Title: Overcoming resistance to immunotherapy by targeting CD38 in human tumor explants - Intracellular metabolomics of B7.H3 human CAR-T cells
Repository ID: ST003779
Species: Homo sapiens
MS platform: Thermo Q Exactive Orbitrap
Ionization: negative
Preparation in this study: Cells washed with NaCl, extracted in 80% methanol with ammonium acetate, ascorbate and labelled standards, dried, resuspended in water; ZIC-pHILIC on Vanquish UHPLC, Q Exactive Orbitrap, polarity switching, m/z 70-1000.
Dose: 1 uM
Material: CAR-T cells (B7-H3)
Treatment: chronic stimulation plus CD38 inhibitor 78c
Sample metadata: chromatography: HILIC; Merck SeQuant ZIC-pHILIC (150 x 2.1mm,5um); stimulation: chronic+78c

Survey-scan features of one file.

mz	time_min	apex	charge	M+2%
319.047	8.28	2.0e5	-	-
373.069	8.30	1.1e6	1	-
335.022	8.30	4.5e5	-	-
351.037	8.30	4.3e5	-	-
372.073	8.30	3.3e5	-	-
333.027	8.30	2.9e5	-	-
153.030	8.30	1.7e5	-	-
365.083	8.32	1.0e6	1	-
353.089	8.32	6.9e5	-	-
294.082	8.32	6.0e5	-	-
104.007	8.32	5.7e5	-	-
332.043	8.32	4.3e5	-	-
272.943	8.32	3.6e5	-	-
356.110	8.32	3.3e5	-	-
270.945	8.32	2.6e5	-	-
231.031	8.32	2.0e5	-	-
116.983	8.34	6.0e5	-	-
249.024	8.34	3.4e5	-	-
346.991	8.34	2.7e5	-	-
176.817	8.34	1.9e5	-	-
375.084	8.34	1.7e5	-	-
181.071	8.36	1.3e6	-	-
128.983	8.36	8.8e5	-	-
96.977	8.36	6.6e5	-	-
185.056	8.36	4.1e5	-	-
127.020	8.36	1.9e5	-	-
102.056	8.36	1.8e5	-	-
293.068	8.38	8.5e5	-	-
245.042	8.38	8.2e5	-	-
134.865	8.38	7.3e5	-	-
91.022	8.38	5.3e5	-	-
345.074	8.38	4.5e5	-	-
178.815	8.38	2.2e5	-	-
325.094	8.40	3.5e5	-	-
212.056	8.42	1.5e6	-	-
369.013	8.42	8.6e5	-	-
217.048	8.42	3.7e5	-	-
80.917	8.42	2.8e5	-	-
95.980	8.44	1.1e6	-	-
135.020	8.44	4.9e5	-	-
194.996	8.44	4.3e5	-	-
163.113	8.44	4.2e5	-	-
78.919	8.44	3.5e5	-	-
418.995	8.44	2.9e5	-	-
100.988	8.44	2.5e5	-	-
293.049	8.46	1.1e6	-	-
136.891	8.46	8.9e5	-	-
343.033	8.46	5.9e5	-	-
319.078	8.46	5.3e5	-	-
301.077	8.46	5.1e5	-	-
371.028	8.46	4.6e5	-	-
331.087	8.46	4.3e5	-	-
507.057	8.46	4.0e5	-	-
74.962	8.46	2.6e5	-	-
132.868	8.48	1.3e6	-	-
192.988	8.48	1.2e6	-	-
92.928	8.48	9.7e5	-	-
254.078	8.48	6.6e5	-	-
304.048	8.48	5.0e5	-	-
326.063	8.48	3.9e5	-	-
306.904	8.48	3.5e5	-	-
339.062	8.50	1.3e6	-	-
161.026	8.50	1.1e6	-	-
163.031	8.50	1.1e6	-	-
220.983	8.50	1.1e6	-	-
451.070	8.50	4.0e5	-	-
160.030	8.50	3.5e5	-	-
292.072	8.50	3.5e5	-	-
233.047	8.50	3.1e5	-	-
247.026	8.52	8.6e5	-	-
413.037	8.52	6.1e5	-	-
135.012	8.52	5.9e5	-	-
134.989	8.52	5.1e5	-	-
135.046	8.52	4.8e5	-	-
76.763	8.52	4.0e5	-	-
357.030	8.52	3.9e5	-	-
326.072	8.52	3.5e5	-	-
185.009	8.53	1.4e6	-	-
386.089	8.53	1.2e6	-	-
290.056	8.53	7.7e5	-	-
247.062	8.53	6.4e5	-	-
382.030	8.53	5.6e5	-	-
363.073	8.53	5.6e5	-	-
276.040	8.53	5.5e5	-	-
403.035	8.53	4.3e5	-	-
325.058	8.53	4.1e5	-	-
222.980	8.53	4.1e5	-	-
203.019	8.53	4.1e5	-	-
164.836	8.53	3.5e5	-	-
352.057	8.53	3.5e5	-	-
91.740	8.53	2.9e5	-	-
275.021	8.53	2.3e5	-	-
323.042	8.55	1.2e6	-	-
305.032	8.55	1.2e6	-	-
345.026	8.55	1.2e6	-	-
383.026	8.55	1.2e6	-	-
411.021	8.55	1.1e6	-	-
353.053	8.55	1.0e6	-	-
213.051	8.55	9.0e5	-	-
362.041	8.55	7.7e5	-	-
410.025	8.55	7.2e5	-	-
281.050	8.55	7.2e5	-	-
184.985	8.55	7.0e5	-	-
343.051	8.55	6.9e5	-	-
240.002	8.55	5.5e5	-	-
315.984	8.55	5.0e5	-	-
141.019	8.55	4.3e5	-	-
347.042	8.55	4.2e5	-	-
249.042	8.55	3.3e5	-	-
189.021	8.57	1.2e6	-	-
364.069	8.57	1.0e6	-	-
259.045	8.57	9.6e5	-	-
354.067	8.57	9.2e5	-	-
235.045	8.57	9.1e5	-	-
268.017	8.57	8.9e5	-	-
247.045	8.57	7.4e5	-	-
257.030	8.57	7.3e5	-	-
246.056	8.57	7.3e5	-	-
124.988	8.57	6.5e5	-	-
391.068	8.57	6.4e5	-	-
215.067	8.57	5.2e5	-	-
263.040	8.57	4.9e5	-	-
108.902	8.57	4.3e5	-	-
361.989	8.57	3.8e5	-	-
72.993	8.57	3.7e5	-	-
346.991	8.57	3.4e5	-	-
247.009	8.57	3.4e5	-	-
290.068	8.59	1.3e6	-	-
323.079	8.59	8.9e5	-	-
248.077	8.59	7.6e5	-	-
273.072	8.59	7.4e5	-	-
343.978	8.59	6.5e5	-	-
230.066	8.59	6.1e5	-	-
348.056	8.59	4.8e5	-	-
210.982	8.59	4.7e5	-	-
216.051	8.59	4.3e5	-	-
289.037	8.61	1.5e6	-	-
100.040	8.61	1.4e6	-	-
318.063	8.61	9.1e5	-	-
200.020	8.61	8.7e5	-	-
317.062	8.61	8.5e5	-	-
157.014	8.61	5.8e5	-	-
198.021	8.61	5.7e5	-	-
103.999	8.61	5.4e5	-	-
209.030	8.61	5.3e5	-	-
227.067	8.61	4.7e5	-	-
126.019	8.61	4.6e5	-	-
152.883	8.61	4.5e5	-	-
138.019	8.61	3.9e5	-	-
142.014	8.61	3.2e5	-	-
279.071	8.63	1.3e6	-	-
112.988	8.63	7.8e5	-	-
145.036	8.63	7.8e5	-	-
326.965	8.63	6.6e5	-	-
162.040	8.63	5.5e5	-	-
83.014	8.63	5.5e5	-	-
112.999	8.63	5.4e5	-	-
350.041	8.63	5.1e5	-	-
83.025	8.63	4.5e5	-	-
201.965	8.63	4.4e5	-	-
302.051	8.63	4.0e5	-	-
389.064	8.65	8.8e5	-	-
178.975	8.65	8.5e5	-	-
344.043	8.65	8.2e5	-	-
336.056	8.65	7.1e5	-	-
96.922	8.65	6.7e5	-	-
156.030	8.65	6.5e5	-	-
206.030	8.65	5.8e5	-	-
249.991	8.65	5.7e5	-	-
316.035	8.65	5.1e5	-	-
116.035	8.65	5.0e5	-	-
350.077	8.65	4.8e5	-	-
150.886	8.65	4.6e5	-	-
200.103	8.65	3.3e5	-	-
248.987	8.65	3.3e5	-	-
236.987	8.65	3.3e5	-	-
246.019	8.65	2.9e5	-	-
291.035	8.67	1.4e6	-	-
268.800	8.67	1.4e6	-	-
198.982	8.67	1.3e6	-	-
216.031	8.67	1.2e6	-	-
228.009	8.67	1.0e6	-	-
214.012	8.67	8.4e5	-	-
270.797	8.67	8.3e5	-	-
285.955	8.67	7.0e5	-	-
264.982	8.67	6.5e5	-	-
266.803	8.67	6.3e5	-	-
249.061	8.67	5.3e5	-	-
110.899	8.67	3.1e5	-	-
370.990	8.67	2.9e5	-	-
274.056	8.67	2.5e5	-	-
371.986	8.69	8.9e5	-	-
389.052	8.69	8.0e5	-	-
337.040	8.69	7.7e5	-	-
217.082	8.69	6.7e5	-	-
378.084	8.69	4.7e5	-	-
191.032	8.69	4.5e5	-	-
228.098	8.69	3.6e5	-	-
236.077	8.69	3.4e5	-	-
323.024	8.69	3.0e5	-	-
